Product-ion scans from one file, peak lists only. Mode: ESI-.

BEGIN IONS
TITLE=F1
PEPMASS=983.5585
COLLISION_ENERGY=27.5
293.2122 999
309.2069 731
397.1348 345
197.1176 281
96.9589 238
415.1455 204
71.0125 173
291.1965 162
89.0231 128
101.0232 105
195.1385 78
294.2159 64
113.0233 62
223.1331 62
111.0804 60
275.2010 59
179.0553 48
211.1332 45
85.0282 43
125.0233 43
310.2103 43
97.0283 42
235.0817 35
585.4146 35
119.0338 34
161.0447 34
87.0075 33
171.1014 31
END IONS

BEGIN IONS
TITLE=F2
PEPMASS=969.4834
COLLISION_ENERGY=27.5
293.2123 999
209.1178 787
969.4782 522
397.1352 491
71.0126 227
96.9591 175
607.2582 151
227.1285 143
89.0231 138
415.1448 138
101.0232 111
113.0232 104
171.1014 92
275.2024 78
87.0074 75
589.2532 74
673.3441 72
85.0284 60
119.0337 59
191.0550 59
294.2163 57
882.4768 57
197.1167 56
73.0282 54
83.0491 53
125.0235 52
379.1245 50
691.3535 47
END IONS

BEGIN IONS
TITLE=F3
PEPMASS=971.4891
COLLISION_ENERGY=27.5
883.5067 999
841.4941 506
71.0125 304
823.4831 292
475.3788 278
884.5089 226
637.4329 197
679.4424 165
101.0232 159
85.0283 150
619.4179 138
113.0233 128
96.9590 111
293.2130 103
842.4949 95
73.0281 82
824.4853 77
83.0126 76
397.1339 72
209.1177 70
89.0233 68
201.1123 60
207.1015 59
99.0073 57
191.0552 54
125.0229 53
225.1123 53
85.0646 50
END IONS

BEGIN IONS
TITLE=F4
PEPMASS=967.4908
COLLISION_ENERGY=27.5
879.5109 999
837.5002 978
71.0125 693
101.0232 485
85.0282 430
113.0233 361
73.0282 248
83.0125 205
819.4892 205
777.4803 182
125.0235 141
880.5179 139
99.0076 128
96.9590 125
838.4998 122
795.4878 119
143.0341 113
89.0231 106
97.0283 106
161.0443 106
95.0126 91
87.0074 71
633.4366 60
209.1174 54
69.0333 51
111.0076 46
75.0074 38
159.0288 35
END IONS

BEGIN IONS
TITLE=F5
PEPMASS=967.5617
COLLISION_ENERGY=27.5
293.2120 999
255.2325 196
397.1346 163
483.2723 154
415.1455 105
71.0125 85
195.1382 79
223.1334 56
294.2152 55
89.0232 53
101.0232 52
275.2014 51
113.0233 33
152.9949 33
691.3538 25
87.0074 23
235.0814 21
78.9577 20
125.0234 20
END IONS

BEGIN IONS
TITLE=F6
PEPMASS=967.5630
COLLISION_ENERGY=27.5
397.1349 999
277.2171 598
415.1456 336
291.1965 331
71.0125 244
89.0232 209
101.0232 208
235.0819 103
165.1277 98
113.0232 97
125.0233 86
85.0282 58
119.0338 58
87.0075 55
398.1382 52
97.0282 49
247.2063 49
161.0447 44
179.0553 43
143.0341 42
73.0282 40
305.0876 40
278.2206 39
675.3602 39
287.0770 32
83.0126 27
273.1859 27
72.9918 25
END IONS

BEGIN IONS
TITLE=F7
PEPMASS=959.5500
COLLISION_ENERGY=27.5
277.2170 999
445.2357 481
78.9577 67
278.2206 59
110.9842 42
185.0210 42
446.2388 34
END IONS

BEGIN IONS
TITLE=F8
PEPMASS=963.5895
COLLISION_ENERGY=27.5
327.2175 999
397.1350 513
255.2326 317
171.1018 218
71.0125 178
415.1455 148
89.0232 114
101.0232 109
211.1334 95
85.0282 88
309.2070 72
229.1440 68
707.3489 63
113.0233 57
328.2212 57
653.3754 55
235.0818 47
119.0337 40
125.0235 39
291.1965 39
87.0076 32
725.3606 32
97.0283 31
179.0550 29
73.0282 23
221.1177 23
398.1397 23
161.0444 21
END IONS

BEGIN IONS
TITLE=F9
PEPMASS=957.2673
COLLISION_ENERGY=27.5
489.1036 999
467.1557 605
93.0334 567
284.0326 545
255.0297 511
173.0447 477
227.0344 372
134.0363 343
293.1031 341
449.1448 210
178.0263 148
285.0392 132
135.0444 102
87.0076 91
490.1071 88
111.0440 80
67.0176 70
85.0282 62
256.0356 62
179.0341 51
155.0340 49
275.0930 49
468.1613 48
191.0557 45
71.0125 40
191.0189 38
177.0180 35
137.0235 32
END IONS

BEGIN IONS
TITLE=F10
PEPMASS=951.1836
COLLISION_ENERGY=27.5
151.0027 999
178.9978 906
789.1306 524
951.1820 498
747.1205 459
585.0669 388
107.0127 356
152.0107 320
169.0136 268
403.0453 215
153.0182 180
83.0124 139
255.0297 122
124.0156 117
389.0726 108
567.0557 98
193.0136 95
405.0622 92
748.1221 88
254.0227 83
790.1301 82
271.0242 79
125.0235 74
227.0340 70
96.9590 68
375.0496 68
269.0090 65
407.0410 61
END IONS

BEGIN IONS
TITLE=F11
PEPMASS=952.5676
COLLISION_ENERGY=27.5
152.9948 999
78.9577 576
433.2357 333
96.9684 70
171.0055 40
434.2383 31
END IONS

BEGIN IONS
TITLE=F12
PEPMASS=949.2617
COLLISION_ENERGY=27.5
441.1763 999
73.0282 229
71.0125 206
101.0232 191
175.1119 189
442.1800 95
399.1659 84
83.0126 80
113.0232 39
161.0445 34
89.0231 31
300.0277 23
463.0886 22
219.1024 21
485.1649 20
END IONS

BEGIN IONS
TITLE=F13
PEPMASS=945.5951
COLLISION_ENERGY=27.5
267.0907 999
96.9589 809
187.1333 127
268.0941 41
300.0273 23
505.0994 22
END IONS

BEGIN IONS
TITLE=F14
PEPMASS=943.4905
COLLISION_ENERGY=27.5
883.4694 999
225.1126 976
277.2172 630
207.1018 628
243.1234 311
99.0075 282
71.0125 240
605.2454 240
181.1223 225
884.4735 212
397.1355 166
97.0283 137
163.1119 130
101.0231 112
623.2564 104
113.0231 88
89.0233 87
125.0960 72
125.0235 70
278.2206 61
226.1154 48
87.0073 45
235.0819 43
142.0260 41
85.0284 40
208.1055 40
209.1177 35
83.0127 33
END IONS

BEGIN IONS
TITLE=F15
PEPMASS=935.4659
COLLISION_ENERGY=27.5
805.4739 999
847.4847 993
71.0125 683
101.0232 433
85.0282 407
113.0233 367
73.0281 264
787.4607 211
96.9589 200
83.0125 177
848.4865 149
745.4532 145
806.4788 133
161.0449 131
125.0232 124
99.0075 113
293.2123 111
209.1179 93
97.0283 90
95.0127 86
763.4611 83
143.0339 82
89.0231 78
397.1351 71
87.0075 70
207.1020 68
601.4090 64
899.4671 63
END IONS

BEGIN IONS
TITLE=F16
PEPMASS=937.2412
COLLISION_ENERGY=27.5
609.1458 999
300.0273 660
327.0872 288
271.0246 254
119.0491 150
255.0296 150
163.0392 135
610.1491 103
301.0329 70
284.0327 47
243.0297 42
283.0976 34
151.0028 26
227.0344 23
272.0294 21
END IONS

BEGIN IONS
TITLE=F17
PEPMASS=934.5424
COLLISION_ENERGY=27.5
481.2568 999
245.0427 565
152.9948 380
78.9577 242
253.2169 236
171.0054 100
482.2603 69
96.9587 38
227.0319 26
71.0126 20
END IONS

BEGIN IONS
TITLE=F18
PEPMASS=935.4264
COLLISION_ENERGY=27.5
209.1177 999
397.1348 264
227.1284 253
935.4265 241
607.2602 151
589.2508 138
379.1249 118
96.9591 86
101.0233 71
71.0126 68
191.0557 66
799.3777 61
415.1475 58
210.1215 57
89.0231 51
113.0233 40
163.1120 40
835.3936 33
85.0283 32
235.0822 32
327.2169 32
125.0232 29
398.1375 27
165.1274 24
179.0551 24
93.0334 23
73.0283 22
817.3898 22
END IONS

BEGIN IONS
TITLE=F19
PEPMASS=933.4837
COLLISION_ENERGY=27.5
255.2326 999
397.1354 749
71.0125 665
201.1126 408
171.1018 371
225.1128 330
897.5096 301
199.0968 289
835.4672 230
861.4830 223
89.0232 214
101.0234 207
207.1021 207
96.9588 185
415.1476 151
113.0231 121
209.1178 116
879.4963 100
898.5084 92
125.0238 88
119.0340 78
97.0283 77
179.0552 73
653.3745 72
73.0281 71
87.0075 70
80.9638 65
163.1120 64
END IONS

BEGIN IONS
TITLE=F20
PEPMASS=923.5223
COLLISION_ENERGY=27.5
209.1177 999
255.2327 574
116.9275 467
397.1353 415
227.1279 142
71.0125 128
379.1232 128
70.0929 115
101.0232 114
125.0231 96
89.0232 95
415.1438 89
113.0231 73
210.1205 73
96.9587 53
83.0486 51
209.1378 51
235.0811 48
653.3729 47
179.0556 43
161.0455 37
305.0858 35
99.9244 34
73.0282 33
87.0076 33
171.1013 31
256.2346 31
547.7889 31
END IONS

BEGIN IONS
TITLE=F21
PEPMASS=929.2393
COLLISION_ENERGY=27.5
96.9589 999
319.0856 680
239.1285 168
195.1383 78
303.0906 54
320.0886 29
151.1121 22
END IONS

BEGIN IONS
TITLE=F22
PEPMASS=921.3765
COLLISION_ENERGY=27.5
227.1284 999
921.3758 812
287.1500 542
339.1236 380
327.1237 229
324.1002 217
209.1176 213
309.0764 202
269.1389 181
651.2304 153
225.1490 145
903.3676 125
312.1003 99
96.9589 89
297.0776 89
191.0555 86
207.1388 60
281.0822 60
309.1126 59
71.0125 57
633.2215 52
228.1314 47
99.0439 42
323.0918 42
85.0283 38
165.1277 38
113.0231 35
93.0333 32
END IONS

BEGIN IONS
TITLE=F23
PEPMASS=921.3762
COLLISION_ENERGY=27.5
227.1283 999
921.3764 845
151.0391 588
287.1500 485
136.0155 400
357.1342 237
651.2287 191
269.1394 184
209.1174 168
225.1491 139
903.3688 116
633.2177 96
71.0125 79
96.9590 77
99.0075 63
207.1379 56
85.0282 54
285.1702 52
101.0232 51
339.1236 50
113.0233 46
165.1280 46
327.1237 45
191.0549 44
99.0440 39
228.1316 37
342.1103 34
73.0281 33
END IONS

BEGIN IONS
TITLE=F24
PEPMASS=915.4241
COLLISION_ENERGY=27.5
463.0882 999
300.0275 548
271.0247 435
301.0343 143
243.0298 108
464.0923 85
96.9588 75
255.0295 51
254.0213 41
151.0030 38
226.0265 35
272.0293 35
191.0553 29
178.9980 23
321.1008 21
END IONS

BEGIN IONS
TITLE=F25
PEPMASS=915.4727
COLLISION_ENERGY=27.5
835.4687 999
861.4853 753
397.1347 706
255.2326 686
225.1132 419
71.0126 408
915.4663 384
207.1020 373
199.0967 364
89.0230 266
101.0232 251
836.4744 249
653.3755 184
171.1017 181
415.1448 135
80.9640 124
87.0077 110
605.2435 108
109.0648 103
862.4873 97
85.0283 94
181.0865 93
113.0237 92
73.0282 91
379.1248 91
125.0233 87
163.1121 87
235.0817 87
END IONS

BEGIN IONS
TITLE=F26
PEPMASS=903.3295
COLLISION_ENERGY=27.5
183.1019 999
151.0391 449
209.1178 409
136.0155 369
139.1118 331
693.2385 296
357.1344 289
675.2285 191
267.1606 175
69.0332 136
96.9589 133
397.1347 132
339.1243 111
227.1283 99
71.0125 96
633.2183 85
101.0233 70
651.2307 68
113.0234 60
191.0552 60
657.2197 55
85.0282 53
607.2607 50
72.9917 49
89.0232 48
179.1069 48
655.4017 45
653.2433 44
END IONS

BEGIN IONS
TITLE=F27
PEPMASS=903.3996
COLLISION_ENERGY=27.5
209.1176 999
397.1346 384
227.1283 266
903.3994 209
607.2604 120
71.0125 89
379.1243 84
589.2490 82
415.1459 76
101.0233 72
89.0232 71
210.1210 55
96.9588 52
83.0490 42
269.1754 40
113.0232 38
161.0443 32
163.1120 32
179.0553 31
87.0074 30
651.2328 29
799.3813 28
165.1273 26
235.0816 25
125.0230 24
85.0281 23
87.0437 23
73.0281 21
END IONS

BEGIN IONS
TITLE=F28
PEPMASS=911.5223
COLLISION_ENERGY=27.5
71.0125 999
255.2327 864
207.1019 620
397.1355 378
225.1128 376
861.4844 283
109.0648 239
911.5149 219
101.0232 211
89.0230 184
116.9275 179
163.1121 141
97.0282 115
862.4952 114
113.0232 111
415.1457 110
171.1013 109
99.0075 108
181.1228 98
87.0075 73
85.0282 71
78.9578 65
179.0559 63
243.1243 62
235.0817 61
256.2362 61
119.0338 60
209.1170 59
END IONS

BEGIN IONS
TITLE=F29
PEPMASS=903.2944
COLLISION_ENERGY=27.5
683.2715 999
651.2456 735
134.0601 558
285.1246 392
709.2525 365
397.1396 351
607.2569 277
574.2173 271
337.1193 236
741.2797 231
175.0242 230
96.9589 176
213.1030 168
115.0025 157
676.2197 154
122.0602 147
684.2715 143
191.0551 139
279.1126 130
305.0928 128
660.2140 114
400.1685 112
239.1182 111
120.0807 110
618.2103 106
106.0650 103
87.0075 102
241.1345 101
END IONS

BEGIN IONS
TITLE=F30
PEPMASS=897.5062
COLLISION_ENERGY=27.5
71.0125 999
255.2326 648
171.1018 492
397.1349 352
101.0232 170
89.0231 144
207.1021 138
897.5062 100
199.0970 95
201.1125 94
225.1126 91
415.1458 85
113.0233 76
861.4833 71
125.0233 66
235.0819 58
256.2359 58
87.0075 54
379.1241 52
97.0282 51
109.0647 46
85.0282 45
73.0281 42
179.0553 41
119.0340 40
161.0446 40
163.1122 34
143.0338 33
END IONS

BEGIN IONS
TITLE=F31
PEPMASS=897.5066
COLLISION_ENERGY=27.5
71.0125 999
255.2327 660
171.1018 529
397.1349 358
101.0232 158
89.0232 153
207.1019 123
897.5038 116
201.1125 104
225.1126 100
199.0967 96
113.0233 88
415.1460 82
125.0234 73
861.4880 66
379.1245 62
235.0822 53
85.0283 52
87.0075 51
161.0444 48
97.0284 47
256.2372 46
109.0646 44
179.0555 41
73.0282 37
119.0339 37
221.1187 32
398.1393 31
END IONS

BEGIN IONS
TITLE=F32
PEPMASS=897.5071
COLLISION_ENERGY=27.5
71.0125 999
255.2327 787
171.1018 490
397.1349 413
207.1020 234
101.0232 183
897.5062 177
89.0231 174
201.1125 164
225.1128 158
199.0969 124
415.1465 113
861.4849 109
113.0235 106
87.0075 78
125.0233 75
256.2359 72
97.0283 70
109.0648 65
85.0281 62
235.0817 55
73.0282 54
379.1238 54
119.0342 51
141.0162 48
163.1124 48
179.0549 39
209.1176 36
END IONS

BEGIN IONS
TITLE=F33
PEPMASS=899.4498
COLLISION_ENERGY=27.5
209.1176 999
397.1352 233
227.1281 165
191.0555 150
71.0125 116
89.0232 81
85.0282 56
101.0233 56
83.0490 54
210.1211 53
379.1243 52
113.0233 50
415.1454 48
163.1123 47
93.0333 42
96.9590 38
87.0075 37
173.0449 37
607.2615 36
135.0444 32
119.0339 28
125.0230 26
81.0333 25
235.0812 25
137.0234 21
161.0442 20
589.2505 20
END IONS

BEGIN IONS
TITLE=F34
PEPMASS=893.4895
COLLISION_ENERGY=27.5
289.1810 999
307.1915 824
209.1177 230
245.1910 201
253.0928 158
191.1435 110
185.1179 92
71.0125 79
125.0961 71
163.1122 71
101.0230 64
171.1020 61
225.1121 59
308.1935 55
263.2018 52
290.1844 51
97.0648 47
89.0234 46
207.1021 46
893.4769 46
237.1124 44
137.0963 42
83.0126 40
255.2323 38
397.1344 36
113.0233 35
123.0441 35
271.1703 33
END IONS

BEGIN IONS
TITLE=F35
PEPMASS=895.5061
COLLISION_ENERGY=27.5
309.2070 999
289.1810 835
307.1913 821
197.1176 787
253.0930 291
209.1178 284
291.1960 265
87.0074 179
111.0804 154
245.1909 139
171.1015 129
71.0124 123
310.2107 100
263.1992 92
169.1219 89
199.1334 87
191.1426 84
279.2330 80
211.1338 76
207.1021 72
185.1180 70
101.0230 69
89.0231 67
397.1333 62
255.2318 57
290.1823 55
113.0226 51
172.1043 50
END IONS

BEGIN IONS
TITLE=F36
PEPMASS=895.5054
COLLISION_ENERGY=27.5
289.1810 999
309.2070 962
307.1916 873
197.1176 609
291.1957 400
253.0928 329
209.1178 237
245.1903 180
71.0124 162
171.1018 114
111.0803 112
101.0233 99
125.0962 99
211.1336 96
163.1120 90
169.1223 80
263.2014 80
310.2097 70
185.1176 69
89.0231 65
308.1951 64
237.1125 63
525.2684 61
290.1844 57
191.1433 55
97.0283 52
113.0231 50
199.1335 44
END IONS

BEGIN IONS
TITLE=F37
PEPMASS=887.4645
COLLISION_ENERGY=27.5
887.4646 999
169.1225 648
96.9588 445
71.0125 163
151.1117 112
89.0230 95
293.2122 90
101.0230 85
213.1130 81
116.9273 73
113.0237 49
97.0646 37
221.0659 33
195.1380 32
85.0281 31
119.0336 31
397.1334 29
611.2555 27
61.9870 26
73.0281 26
209.1181 25
83.0126 24
125.0236 24
170.1259 24
87.0074 23
133.0492 21
253.0931 21
97.0287 19
END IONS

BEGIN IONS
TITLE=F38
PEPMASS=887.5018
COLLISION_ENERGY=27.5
209.1176 999
279.2327 591
397.1349 364
71.0125 165
89.0231 140
227.1280 112
101.0232 111
415.1455 76
379.1241 60
113.0233 56
235.0818 56
125.0234 55
83.0489 48
80.9639 45
85.0282 44
87.0075 44
280.2368 43
210.1209 41
161.0445 39
163.1116 38
179.0554 38
119.0339 27
61.9869 26
143.0339 26
97.0283 24
165.1276 24
83.0125 23
73.0282 22
END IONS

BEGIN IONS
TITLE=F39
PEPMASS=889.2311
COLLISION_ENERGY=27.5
355.1299 999
295.1087 924
134.0602 403
148.0394 253
267.1138 193
160.0395 141
174.0551 133
356.1330 75
296.1117 66
106.0651 47
96.9589 44
104.0493 26
161.0477 20
237.0672 20
251.0799 20
END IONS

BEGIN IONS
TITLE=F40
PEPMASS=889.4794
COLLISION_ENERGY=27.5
171.1018 999
277.2170 672
397.1351 415
71.0125 167
379.1241 138
89.0232 128
101.0232 127
415.1453 93
113.0233 89
125.0234 74
235.0819 58
87.0075 49
85.0282 48
278.2202 44
172.1051 41
119.0338 38
161.0449 37
97.0281 35
179.0548 34
73.0280 30
143.0340 29
551.2354 28
127.1119 26
675.3606 24
287.0774 23
305.0874 23
569.2454 22
398.1384 21
END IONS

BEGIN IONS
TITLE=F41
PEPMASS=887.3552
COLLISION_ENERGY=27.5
191.0553 999
337.0926 373
93.0333 285
173.0446 264
119.0491 98
163.0391 91
85.0282 57
87.0075 51
111.0440 46
67.0176 43
192.0587 33
338.0961 27
71.0125 22
END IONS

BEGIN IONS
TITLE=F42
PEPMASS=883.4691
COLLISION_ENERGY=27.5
209.1176 999
227.1283 149
96.9589 71
171.1018 54
83.0489 52
210.1211 46
163.1119 43
61.9869 29
165.1277 24
247.1339 24
71.0125 22
253.0924 21
END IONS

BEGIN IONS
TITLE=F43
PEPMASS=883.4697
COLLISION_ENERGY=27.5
71.0125 999
161.0447 577
101.0232 470
85.0282 422
275.1135 352
113.0232 350
209.1178 277
73.0282 245
779.4591 236
521.3480 232
89.0231 226
839.4807 220
797.4686 184
96.9589 134
99.0075 111
83.0125 99
119.0338 88
95.0125 86
61.9870 82
185.0811 79
191.0555 78
159.0293 73
85.9995 71
87.0078 64
317.1235 63
72.9918 58
139.0757 43
99.0440 42
END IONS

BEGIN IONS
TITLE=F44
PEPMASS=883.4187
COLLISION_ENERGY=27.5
851.3915 999
225.1127 440
209.1177 384
207.1020 304
243.1236 256
191.0554 222
852.3938 218
99.0076 187
181.1227 176
163.1121 137
883.4203 123
71.0125 118
199.1331 100
101.0232 98
89.0231 94
125.0962 75
85.0281 56
97.0283 48
397.1335 43
93.0334 40
96.9590 40
87.0074 38
83.0491 32
113.0233 32
171.1017 31
221.0669 31
163.0392 30
71.0490 29
END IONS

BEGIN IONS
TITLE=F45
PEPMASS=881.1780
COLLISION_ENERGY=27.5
300.0274 999
433.0772 949
271.0247 395
255.0296 243
301.0340 231
447.0932 106
284.0326 82
227.0347 74
434.0795 69
243.0298 65
151.0026 56
272.0295 43
178.9978 29
285.0391 24
191.0553 20
END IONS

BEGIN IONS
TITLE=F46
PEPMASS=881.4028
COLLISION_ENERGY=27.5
849.3759 999
209.1176 823
197.1177 734
881.4021 478
71.0125 243
89.0231 174
101.0232 163
850.3794 145
241.1078 81
179.1072 80
163.1120 73
69.0332 69
96.9589 67
191.0557 66
83.0490 65
113.0233 58
85.0283 56
227.1295 56
87.0075 52
397.1339 52
161.0960 47
198.1208 42
210.1210 39
125.0963 37
151.1119 37
221.0662 37
119.0340 36
125.0232 36
END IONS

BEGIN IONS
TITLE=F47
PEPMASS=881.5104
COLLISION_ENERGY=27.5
209.1176 999
255.2326 803
201.1125 783
397.1349 684
71.0125 259
89.0232 208
101.0232 184
415.1451 157
227.1286 144
379.1246 133
113.0233 126
881.5021 122
125.0234 88
256.2366 85
653.3762 79
235.0822 75
293.2120 63
119.0338 56
85.0283 55
171.1018 55
398.1387 55
163.1117 52
309.2060 51
87.0076 50
97.0285 47
179.0551 47
83.0490 45
210.1207 42
END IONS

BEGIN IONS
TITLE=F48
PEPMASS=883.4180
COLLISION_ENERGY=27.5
209.1177 999
851.3913 887
225.1127 740
883.4198 710
191.0554 500
207.1021 481
71.0126 319
243.1233 243
99.0076 223
199.1332 221
181.1225 218
163.1120 199
852.3923 173
101.0233 160
89.0231 136
85.0282 110
833.3832 106
96.9588 98
227.1282 94
97.0283 91
113.0234 91
125.0965 90
83.0490 78
87.0074 76
815.3652 75
173.0451 72
300.0281 65
93.0332 64
END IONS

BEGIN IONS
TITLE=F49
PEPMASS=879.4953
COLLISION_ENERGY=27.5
879.4949 999
255.2325 619
225.1126 413
207.1020 282
71.0125 205
861.4842 154
99.0075 137
89.0231 130
101.0231 120
397.1343 118
199.1334 117
181.1225 116
171.1015 93
243.1234 83
97.0283 70
113.0232 66
163.1120 66
125.0960 62
85.0282 45
73.0283 40
87.0074 40
256.2363 39
125.0233 34
119.0337 32
235.0824 28
623.2539 26
71.0488 25
97.0645 25
END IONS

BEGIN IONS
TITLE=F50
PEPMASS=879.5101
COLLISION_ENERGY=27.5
293.2122 999
255.2326 636
289.1809 619
71.0125 573
307.1912 569
171.1017 371
397.1347 280
225.1125 259
253.0925 256
101.0231 238
89.0232 161
209.1174 151
207.1019 146
201.1119 130
245.1907 119
113.0231 118
195.1385 86
163.1121 78
415.1445 78
191.1434 72
379.1255 71
119.0341 70
256.2365 68
85.0283 65
861.4869 65
235.0817 63
80.9640 62
109.0647 62
END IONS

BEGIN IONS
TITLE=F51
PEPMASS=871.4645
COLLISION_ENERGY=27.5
871.4686 999
169.1225 790
71.0125 209
277.2172 204
101.0231 161
89.0232 155
151.1120 138
213.1126 130
113.0231 60
85.0283 55
97.0647 38
309.2065 38
170.1259 35
87.0075 31
197.1181 30
119.0339 29
397.1349 28
293.2138 26
73.0281 24
307.1922 24
611.2554 24
69.0334 22
209.1187 21
72.9918 19
95.0492 19
171.1020 19
179.0551 19
253.0932 18
END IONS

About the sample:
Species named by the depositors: Vachellia farnesiana
Acquired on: Q Exactive
Data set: Reference metabolome of Vachellia farnesiana, several tissues, redundant spectra removed
